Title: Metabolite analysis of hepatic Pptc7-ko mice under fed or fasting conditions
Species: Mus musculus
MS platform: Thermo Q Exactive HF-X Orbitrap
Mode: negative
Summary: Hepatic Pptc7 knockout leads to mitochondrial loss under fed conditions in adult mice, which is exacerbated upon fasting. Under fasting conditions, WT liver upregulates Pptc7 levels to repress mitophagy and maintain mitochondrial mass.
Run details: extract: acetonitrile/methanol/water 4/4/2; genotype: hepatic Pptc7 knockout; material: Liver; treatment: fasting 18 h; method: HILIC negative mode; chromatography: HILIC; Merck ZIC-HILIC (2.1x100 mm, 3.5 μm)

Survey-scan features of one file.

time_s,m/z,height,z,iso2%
33,241.217,3.4e6,-,-
33,374.200,2.6e6,-,-
33,247.170,2.2e6,-,-
33,559.471,1.7e6,-,-
33,315.197,1.7e6,-,-
33,405.228,4.6e6,-,-
33,197.154,4.0e6,-,-
33,299.259,3.7e6,-,-
33,93.034,2.6e6,-,-
33,277.977,1.2e6,-,-
34,395.244,4.7e6,-,-
34,295.228,3.7e6,-,-
34,112.627,3.3e6,-,-
34,152.977,2.9e6,-,-
34,157.123,2.6e6,-,-
34,100.945,2.4e6,-,-
34,112.373,2.0e6,-,-
34,213.963,1.6e6,-,-
34,171.138,1.5e6,-,-
34,112.690,1.2e6,-,-
34,346.169,4.6e6,-,-
34,492.278,4.5e6,-,-
34,494.294,2.5e6,-,-
34,113.279,2.5e6,-,-
34,450.232,1.6e6,-,-
34,208.973,6.3e5,-,-
35,529.284,4.9e6,-,-
35,271.228,4.6e6,-,-
35,239.165,4.1e6,-,-
35,525.232,4.0e6,1,-
35,541.227,3.8e6,-,-
35,269.212,3.6e6,-,-
35,833.519,3.6e6,-,-
35,861.549,3.3e6,-,-
35,359.186,3.2e6,-,-
35,457.280,3.2e6,-,-
35,513.530,2.7e6,-,-
35,477.250,2.1e6,-,-
35,407.168,1.9e6,-,-
35,269.140,1.7e6,-,-
35,545.279,1.2e6,-,-
35,293.212,1.1e6,-,-
35,485.327,1.0e6,-,-
35,738.508,4.5e6,-,-
35,89.023,3.9e6,-,-
35,547.328,3.7e6,1,-
35,241.181,2.9e6,-,-
35,285.207,2.8e6,-,-
35,361.202,2.7e6,-,-
35,340.140,2.6e6,-,-
35,228.160,2.2e6,-,-
35,243.196,2.2e6,-,-
35,257.176,2.2e6,-,-
35,471.311,1.8e6,-,-
35,580.293,1.5e6,-,-
35,760.492,1.3e6,-,-
35,487.305,1.3e6,-,-
35,244.137,1.2e6,-,-
36,599.320,3.7e6,1,-
36,765.527,2.1e6,-,-
36,736.490,1.2e6,-,-
36,595.288,9.1e5,-,-
36,571.289,7.7e5,-,-
36,343.140,7.6e5,-,-
36,768.546,6.5e5,-,-
36,475.194,6.3e5,-,-
36,488.238,4.6e6,1,-
36,283.118,2.1e6,-,-
36,217.002,1.9e6,-,-
36,201.025,1.5e6,-,-
36,101.001,1.4e6,-,-
36,276.991,1.1e6,-,-
36,235.973,9.6e5,-,-
36,568.268,8.9e5,-,-
37,156.990,4.8e6,-,-
37,124.001,2.8e6,-,-
37,73.028,1.5e6,-,-
37,91.029,7.8e5,-,-
37,201.918,7.8e5,-,-
37,102.019,5.4e5,-,-
37,127.000,1.0e6,-,-
37,146.907,8.4e5,-,-
37,166.993,6.2e5,-,-
37,116.971,5.9e5,-,-
38,223.020,3.9e6,-,-
38,100.933,3.6e6,-,-
38,305.023,1.6e6,-,-
38,286.951,9.1e5,-,-
38,599.263,9.0e5,-,-
38,409.236,5.7e5,-,-
38,387.026,5.7e5,-,-
38,418.913,5.2e5,-,-
38,764.521,4.5e6,-,-
38,169.017,3.5e6,-,-
38,887.557,3.2e6,-,-
38,714.508,3.1e6,1,15
38,337.236,2.9e6,1,-
38,333.111,2.9e6,1,32
38,790.539,2.7e6,-,-
38,740.523,2.6e6,-,-
38,739.512,2.0e6,-,-
38,742.538,1.8e6,1,-
38,360.130,1.7e6,-,-
38,678.291,1.4e6,1,-
38,844.512,1.4e6,1,-
38,103.976,8.4e5,-,-
38,647.344,7.8e5,-,-
38,856.511,7.7e5,-,-
38,186.113,7.0e5,-,-
38,748.524,6.9e5,-,-
38,375.220,6.7e5,-,-
38,210.931,6.7e5,-,-
38,967.553,6.7e5,1,-
38,365.233,6.4e5,-,-
38,553.375,6.2e5,-,-
38,276.943,5.9e5,-,-
39,188.986,3.5e6,-,-
39,186.973,1.1e6,-,-
39,115.920,8.7e5,-,-
40,108.995,6.0e5,-,-
40,246.940,1.1e6,-,-
41,82.953,3.6e6,-,-
41,355.988,7.0e5,-,-
41,377.236,6.0e5,-,-
41,131.943,5.8e5,-,-
41,432.221,8.9e5,-,-
41,388.253,8.2e5,-,-
42,172.940,3.5e6,-,-
42,386.237,1.7e6,1,-
42,358.962,1.5e6,-,-
42,351.220,1.4e6,-,-
42,227.982,1.1e6,-,-
42,113.279,1.1e6,-,-
42,273.689,1.1e6,-,-
42,112.691,1.0e6,-,-
42,437.240,9.4e5,-,-
42,134.894,8.4e5,-,-
42,112.627,6.4e5,-,-
42,101.933,6.3e5,-,-
42,213.937,5.7e5,-,-
42,125.899,5.4e5,-,-
42,112.373,5.3e5,-,-
42,337.039,1.6e6,1,-
42,360.221,8.0e5,-,-
42,171.138,6.4e5,-,-
42,358.206,6.2e5,-,-
42,384.221,6.0e5,-,-
43,100.933,4.7e6,-,-
43,213.963,3.6e6,1,8
43,214.001,5.5e5,-,-
43,212.005,4.8e6,-,-
43,130.943,4.7e6,-,-
43,135.970,2.6e6,-,-
43,271.228,2.1e6,1,-
43,627.499,1.9e6,1,-
43,88.039,1.1e6,-,-
43,330.174,1.1e6,-,-
43,354.174,9.5e5,-,-
43,356.190,7.5e5,-,-
44,332.190,1.5e6,1,-
44,143.107,9.3e5,-,-
44,334.206,5.2e5,-,-
44,113.062,3.8e6,-,-
44,103.920,1.2e6,-,-
44,202.054,9.8e5,-,-
44,162.902,8.3e5,-,-
44,318.011,5.2e5,-,-
45,116.927,4.3e6,-,-
45,202.017,1.5e6,-,-
45,228.001,1.3e6,-,-
45,304.159,1.0e6,-,-
45,736.521,2.5e6,1,-
45,243.196,1.9e6,1,-
45,332.884,8.4e5,-,-
45,96.008,6.9e5,-,-
45,273.967,6.3e5,-,-
45,353.033,5.9e5,-,-
45,129.091,5.9e5,-,-
46,434.861,2.8e6,1,16
46,370.868,2.0e6,-,-
46,311.901,1.8e6,-,-
46,158.951,1.3e6,-,-
46,294.888,1.1e6,-,-
46,314.873,8.0e5,-,-
46,315.927,8.0e5,-,-
46,252.037,7.3e5,-,-
46,293.945,6.4e5,-,-
46,313.238,5.5e5,-,-
46,494.828,5.5e5,1,-
47,156.945,4.5e6,-,-
47,292.946,4.2e6,-,-
47,374.894,2.6e6,-,-
47,182.045,1.7e6,-,-
47,293.891,1.6e6,-,-
47,241.181,1.6e6,1,-
47,312.898,1.4e6,1,-
47,257.990,9.3e5,-,-
47,115.075,8.7e5,-,-
47,365.960,6.8e5,-,-
47,392.851,5.8e5,-,-
47,516.810,5.4e5,-,-
47,356.103,5.1e5,-,-
47,499.308,3.4e6,1,-
47,215.165,9.1e5,-,-
48,234.921,3.0e6,-,-
48,293.176,2.8e6,1,-
48,349.202,1.3e6,1,-
48,236.105,7.6e5,-,-
48,221.154,6.8e5,-,-
48,494.294,6.2e5,-,-
48,154.946,4.8e6,-,-
48,233.924,4.2e6,1,-
48,232.979,3.8e6,-,-
48,173.957,2.4e6,1,-
48,171.102,1.9e6,-,-
48,174.954,1.8e6,-,-
48,208.934,1.3e6,-,-
48,817.503,1.1e6,-,-
48,188.038,9.9e5,-,-
48,819.517,8.5e5,-,-
48,127.014,7.3e5,-,-
48,371.868,5.9e5,-,-
48,287.994,5.5e5,-,-
48,130.956,5.3e5,-,-
49,501.322,2.8e6,1,-
49,85.003,1.7e6,-,-
49,101.023,1.1e6,-,-
49,91.029,8.7e5,-,-
49,213.149,6.9e5,-,-
49,492.279,6.3e5,1,-
49,248.939,1.5e6,-,-
49,158.938,1.2e6,-,-
49,207.012,1.1e6,-,-
49,476.247,7.6e5,1,-
49,254.906,6.9e5,-,-
49,140.908,6.5e5,-,-
50,181.991,4.5e6,1,5
50,180.033,1.7e6,-,-
50,414.887,1.3e6,-,-
50,336.909,1.1e6,-,-
50,474.854,1.0e6,-,-
50,474.233,8.2e5,-,-
50,252.127,7.8e5,-,-
50,335.222,7.1e5,1,-
50,375.894,5.9e5,-,-
51,482.295,1.1e6,1,-
51,253.144,7.7e5,-,-
52,248.005,1.6e6,-,-
52,138.940,2.4e6,-,-
52,137.023,2.3e6,-,-
52,771.518,1.1e6,1,-
52,253.017,1.0e6,-,-
52,769.503,1.0e6,1,-
52,193.950,9.6e5,-,-
52,295.228,7.8e5,1,-
52,139.978,7.6e5,-,-
53,178.880,4.2e6,-,-
53,142.952,3.9e6,-,-
53,236.059,2.8e6,1,5
53,157.900,1.7e6,-,-
53,135.044,3.3e6,-,-
53,180.878,1.7e6,-,-
54,353.160,2.4e6,-,-
54,349.983,1.7e6,1,18
54,311.061,1.6e6,1,-
54,186.051,1.0e6,-,-
54,236.078,8.5e5,-,-
54,90.001,8.3e5,-,-
54,340.118,6.2e5,-,-
54,83.024,6.0e5,-,-
54,154.025,6.0e5,-,-
54,314.035,1.3e6,-,-
54,119.946,6.1e5,-,-
55,279.995,1.0e6,-,-
55,159.102,8.6e5,-,-
56,341.160,1.0e6,-,-
56,401.181,7.1e5,-,-
56,148.906,3.2e6,-,-
57,125.035,1.2e6,-,-
57,244.897,2.4e6,-,-
57,396.931,9.9e5,-,-
57,231.943,6.9e5,-,-
57,134.894,5.4e5,-,-
58,340.140,4.0e6,1,-
58,254.961,3.4e6,-,-
58,336.963,7.9e5,-,-
58,236.004,7.6e5,-,-
58,276.943,6.9e5,-,-
58,417.068,6.8e5,-,-
58,553.375,5.8e5,-,-
58,296.802,5.7e5,-,-
58,387.166,5.4e5,-,-
58,308.011,1.3e6,-,-
58,339.090,8.0e5,-,-
58,126.952,7.5e5,-,-
58,297.463,6.3e5,-,-
59,213.043,7.9e5,-,-
59,156.963,5.8e5,-,-
60,257.176,1.2e6,-,-
60,96.959,1.2e6,-,-
60,155.873,9.0e5,-,-
60,144.954,1.6e6,-,-
61,142.957,4.9e6,-,-
61,242.176,4.4e6,1,-
61,157.086,8.2e5,-,-
61,473.327,1.0e6,1,-
61,471.311,8.3e5,1,-
62,205.035,2.6e6,-,-
62,177.040,2.4e6,-,-
62,343.139,1.5e6,1,-
62,268.031,1.2e6,-,-
62,217.017,9.8e5,-,-
62,236.132,6.8e5,-,-
62,761.496,6.5e5,-,-
62,114.019,6.1e5,-,-
62,232.961,3.9e6,-,-
62,135.044,3.8e6,1,-
62,137.035,1.8e6,-,-
62,228.160,1.3e6,-,-
62,255.160,1.1e6,-,-
62,243.102,7.5e5,-,-
62,187.133,7.4e5,-,-
62,140.908,7.0e5,-,-
63,87.008,9.0e5,-,-
64,760.492,1.4e6,-,-
64,244.028,1.1e6,-,-
64,856.511,7.4e5,-,-
64,786.506,5.6e5,-,-
65,789.527,2.2e6,-,-
65,510.253,2.1e6,1,-
65,189.033,1.8e6,-,-
65,244.897,1.1e6,-,-
65,844.511,1.0e6,-,-
65,782.498,8.5e5,-,-
65,489.322,8.4e5,-,-
65,233.012,6.1e5,-,-
65,146.850,5.3e5,-,-
65,515.305,1.7e6,1,-
65,356.103,1.4e6,1,-
65,73.028,1.1e6,-,-
65,149.060,9.6e5,-,-
65,251.015,9.1e5,-,-
65,288.022,8.5e5,-,-
65,243.044,7.3e5,-,-
65,494.258,7.2e5,1,-
65,359.078,5.9e5,-,-
66,810.529,2.4e6,1,15
66,806.498,2.0e6,1,28
66,296.082,5.5e5,-,-
66,80.964,8.8e5,-,-
67,834.529,4.0e6,1,16
67,747.518,2.6e6,1,14
67,765.526,1.8e6,-,-
67,116.024,1.4e6,-,-
67,773.534,1.0e6,1,27
67,134.864,9.1e5,-,-
67,359.186,8.9e5,1,-
67,745.503,8.5e5,1,-
67,832.512,6.1e5,-,-
67,197.031,5.4e5,-,-
67,130.930,1.8e6,-,-
67,301.104,6.5e5,-,-
68,241.083,1.8e6,-,-
68,132.867,1.4e6,-,-
69,304.078,1.3e6,-,-
69,186.113,1.1e6,-,-
69,166.050,7.6e5,-,-
69,208.934,1.1e6,-,-
69,171.011,1.1e6,-,-
71,68.013,9.3e5,-,-
71,132.928,8.4e5,-,-
71,284.055,7.3e5,-,-
71,164.038,4.0e6,-,-
71,248.079,3.7e6,1,-
71,738.508,3.7e6,1,-
71,308.100,2.6e6,1,-
71,311.074,1.2e6,-,-
71,736.492,9.9e5,-,-
71,103.956,8.8e5,-,-
71,193.022,8.5e5,-,-
71,145.013,8.5e5,-,-
71,214.832,7.6e5,-,-
71,845.514,6.5e5,-,-
71,345.207,6.5e5,-,-
71,430.835,6.2e5,1,-
71,242.012,5.6e5,-,-
72,71.013,9.3e5,-,-
72,94.980,2.6e6,-,-
73,125.899,3.0e6,-,-
73,149.944,1.4e6,-,-
73,127.896,1.0e6,-,-
73,169.928,7.9e5,-,-
73,167.931,2.2e6,-,-
73,126.935,5.2e5,-,-
74,147.946,3.1e6,-,-
74,129.018,3.5e6,-,-
75,115.003,3.0e6,-,-
75,205.866,7.8e5,-,-
75,358.928,7.3e5,-,-
75,212.834,7.1e5,-,-
